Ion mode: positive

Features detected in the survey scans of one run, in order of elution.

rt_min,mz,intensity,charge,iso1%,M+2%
15.96,708.497,1.5e1,-,-,-
15.97,614.554,4.3e1,-,-,-
15.97,577.531,4.1e1,-,-,-
15.97,700.655,3.5e1,-,-,-
15.97,583.590,3.1e1,-,-,-
15.97,482.465,2.9e1,-,-,-
15.97,427.352,1.8e1,-,-,-
15.97,335.273,1.3e1,-,-,-
15.98,111.520,6.1e1,-,-,-
15.98,642.595,4.0e1,-,-,-
15.98,182.960,3.5e1,-,-,-
15.98,521.483,2.3e1,-,-,-
15.98,413.274,1.7e1,-,-,-
15.98,512.402,1.5e1,-,-,-
15.98,149.021,1.1e1,-,-,-
15.99,633.599,4.2e1,-,-,-
15.99,690.684,4.0e1,-,-,-
15.99,141.984,3.9e1,-,-,-
15.99,601.543,3.6e1,-,-,-
15.99,575.519,3.3e1,-,-,-
15.99,722.682,2.3e1,-,-,-
15.99,103.956,2.2e1,-,-,-
15.99,545.467,1.7e1,-,-,-
16.00,674.652,5.2e1,-,-,-
16.00,354.372,2.6e1,-,-,-
16.00,484.482,2.4e1,-,-,-
16.00,124.088,1.5e1,-,-,-
16.00,101.007,1.4e1,-,-,-
16.01,619.594,4.6e1,-,-,-
16.01,647.605,4.0e1,-,-,-
16.01,511.503,2.3e1,-,-,-
16.01,494.471,2.1e1,-,-,-
16.02,526.526,5.3e1,-,-,-
16.02,658.619,5.0e1,-,-,-
16.02,716.684,2.6e1,-,-,-
16.02,621.609,5.5e1,-,-,-
16.02,617.578,4.7e1,-,-,-
16.02,186.985,2.6e1,-,-,-
16.02,357.265,2.2e1,-,-,-
16.02,245.881,2.0e1,-,-,-
16.02,495.468,1.7e1,-,-,-
16.02,497.479,1.6e1,-,-,-
16.02,572.414,1.4e1,-,-,-
16.02,625.516,1.3e1,-,-,-
16.02,110.018,1.1e1,-,-,-
16.03,510.491,4.1e1,-,-,-
16.03,675.652,3.9e1,-,-,-
16.03,598.628,2.6e1,-,-,-
16.03,571.474,2.3e1,-,-,-
16.04,563.528,3.8e1,-,-,-
16.04,537.514,3.6e1,-,-,-
16.04,572.521,3.2e1,-,-,-
16.04,561.514,2.5e1,-,-,-
16.04,339.348,2.5e1,-,-,-
16.04,544.483,2.1e1,-,-,-
16.04,250.175,1.7e1,-,-,-
16.05,660.634,5.8e1,-,-,-
16.05,607.592,5.5e1,-,-,-
16.05,577.553,4.5e1,-,-,-
16.05,140.996,3.9e1,-,-,-
16.05,498.505,3.3e1,-,-,-
16.05,486.493,1.9e1,-,-,-
16.06,630.599,5.2e1,-,-,-
16.06,672.630,4.9e1,-,-,-
16.06,586.528,4.2e1,-,-,-
16.06,551.532,3.7e1,-,-,-
16.06,535.499,3.2e1,-,-,-
16.06,654.592,3.1e1,-,-,-
16.06,585.497,2.3e1,-,-,-
16.06,149.026,1.2e1,-,-,-
16.06,397.294,1.1e1,-,-,-
16.06,498.392,9.9e0,-,-,-
16.07,593.576,6.0e1,-,-,-
16.07,556.575,2.7e1,-,-,-
16.07,384.342,2.6e1,-,-,-
16.07,401.294,2.3e1,-,-,-
16.07,614.547,5.3e1,-,-,-
16.07,603.553,4.7e1,-,-,-
16.07,678.673,4.3e1,-,-,-
16.07,569.584,3.9e1,-,-,-
16.07,615.555,3.7e1,-,-,-
16.07,385.281,3.0e1,-,-,-
16.07,521.467,2.2e1,-,-,-
16.07,136.021,1.6e1,-,-,-
16.07,492.450,1.4e1,-,-,-
16.07,115.962,1.0e1,-,-,-
16.07,737.626,9.1e0,-,-,-
16.08,700.645,3.8e1,-,-,-
16.08,466.412,1.9e1,-,-,-
16.09,605.581,4.5e1,-,-,-
16.09,649.626,4.2e1,-,-,-
16.09,601.535,3.2e1,-,-,-
16.09,141.984,3.0e1,-,-,-
16.09,182.964,2.7e1,-,-,-
16.09,927.229,1.8e1,-,-,-
16.10,630.593,5.0e1,-,-,-
16.10,629.569,3.8e1,-,-,-
16.10,520.484,3.6e1,-,-,-
16.10,670.612,3.2e1,-,-,-
16.11,662.650,6.0e1,-,-,-
16.11,674.657,5.8e1,-,-,-
16.11,548.514,5.1e1,-,-,-
16.11,537.505,3.8e1,-,-,-
16.11,146.979,3.7e1,-,-,-
16.11,407.333,2.2e1,-,-,-
16.11,735.649,1.8e1,-,-,-
16.12,591.555,6.1e1,-,-,-
16.12,644.595,5.9e1,-,-,-
16.12,621.601,5.0e1,-,-,-
16.12,674.644,4.7e1,-,-,-
16.12,617.565,4.3e1,-,-,-
16.12,600.546,3.6e1,-,-,-
16.12,718.713,2.9e1,-,-,-
16.12,539.522,2.8e1,-,-,-
16.12,145.955,2.7e1,-,-,-
16.12,445.311,1.8e1,-,-,-
16.12,355.266,1.3e1,-,-,-
16.13,687.662,2.8e1,-,-,-
16.13,511.495,2.7e1,-,-,-
16.13,583.608,2.5e1,-,-,-
16.13,740.681,1.3e1,-,-,-
16.13,616.576,5.9e1,-,-,-
16.13,658.619,5.1e1,1,63,-
16.13,635.627,4.7e1,-,-,-
16.13,676.668,4.6e1,-,-,-
16.13,512.510,4.4e1,-,-,-
16.13,561.502,3.2e1,-,-,-
16.13,498.501,3.0e1,1,45,-
16.13,521.489,1.7e1,-,-,-
16.13,136.016,1.3e1,-,-,-
16.14,567.563,4.9e1,-,-,-
16.14,692.686,4.7e1,-,-,-
16.14,589.544,4.7e1,-,-,-
16.14,140.993,3.1e1,-,-,-
16.14,687.651,2.8e1,-,-,-
16.14,113.018,1.9e1,-,-,-
16.14,101.506,1.6e1,-,-,-
16.15,562.531,6.2e1,-,-,-
16.15,560.502,3.9e1,-,-,-
16.15,627.555,3.2e1,-,-,-
16.15,542.558,2.8e1,-,-,-
16.15,665.432,2.0e1,-,-,-
16.15,473.343,1.2e1,-,-,-
16.15,685.429,1.0e1,-,-,-
16.16,579.556,5.5e1,-,-,-
16.16,619.587,5.2e1,-,-,-
16.16,649.636,4.8e1,-,-,-
16.16,522.497,4.6e1,-,-,-
16.16,357.253,2.5e1,-,-,-
16.16,494.463,2.4e1,-,-,-
16.16,223.987,2.0e1,-,-,-
16.16,802.618,8.1e0,-,-,-
16.17,534.496,4.5e1,-,-,-
16.17,655.574,3.0e1,-,-,-
16.17,570.587,2.8e1,-,-,-
16.17,667.692,2.4e1,-,-,-
16.17,527.534,1.7e1,-,-,-
16.17,633.433,1.5e1,-,-,-
16.18,666.663,5.3e1,-,-,-
16.18,508.476,3.5e1,-,-,-
16.18,506.467,3.0e1,-,-,-
16.18,599.533,2.7e1,-,-,-
16.18,671.612,2.6e1,-,-,-
16.18,614.542,3.7e1,-,-,-
16.18,559.489,2.5e1,-,-,-
16.19,602.563,6.3e1,-,-,-
16.19,579.566,6.0e1,-,-,-
16.19,553.545,4.9e1,-,-,-
16.19,184.983,3.8e1,-,-,-
16.19,551.522,3.4e1,-,-,-
16.19,715.190,1.5e1,-,-,-
16.20,567.567,4.9e1,-,-,-
16.20,522.493,4.4e1,-,-,-
16.20,675.643,3.8e1,-,-,-
16.20,547.486,3.2e1,-,-,-
16.20,639.661,3.0e1,-,-,-
16.20,380.326,2.4e1,-,-,-
16.20,746.718,2.0e1,-,-,-
16.20,182.963,1.9e1,-,-,-
16.20,498.393,1.5e1,-,-,-
16.20,410.340,9.5e0,-,-,-
16.21,688.666,3.9e1,-,-,-
16.21,496.478,3.8e1,-,-,-
16.21,629.570,3.5e1,-,-,-
16.21,102.129,2.1e1,-,-,-
16.22,660.637,5.8e1,-,-,-
16.22,524.514,5.3e1,-,-,-
16.22,572.517,3.0e1,-,-,-
16.22,685.634,3.0e1,-,-,-
16.22,384.342,2.5e1,-,-,-
16.22,434.330,1.9e1,-,-,-
16.23,540.549,5.8e1,-,-,-
16.23,549.518,3.0e1,-,-,-
16.23,628.582,3.0e1,-,-,-
16.23,752.694,9.1e0,-,-,-
16.24,664.652,6.2e1,-,-,-
16.24,637.632,5.1e1,-,-,-
16.24,510.495,4.8e1,-,-,-
16.24,535.476,3.0e1,-,-,-
16.24,512.395,1.7e1,-,-,-
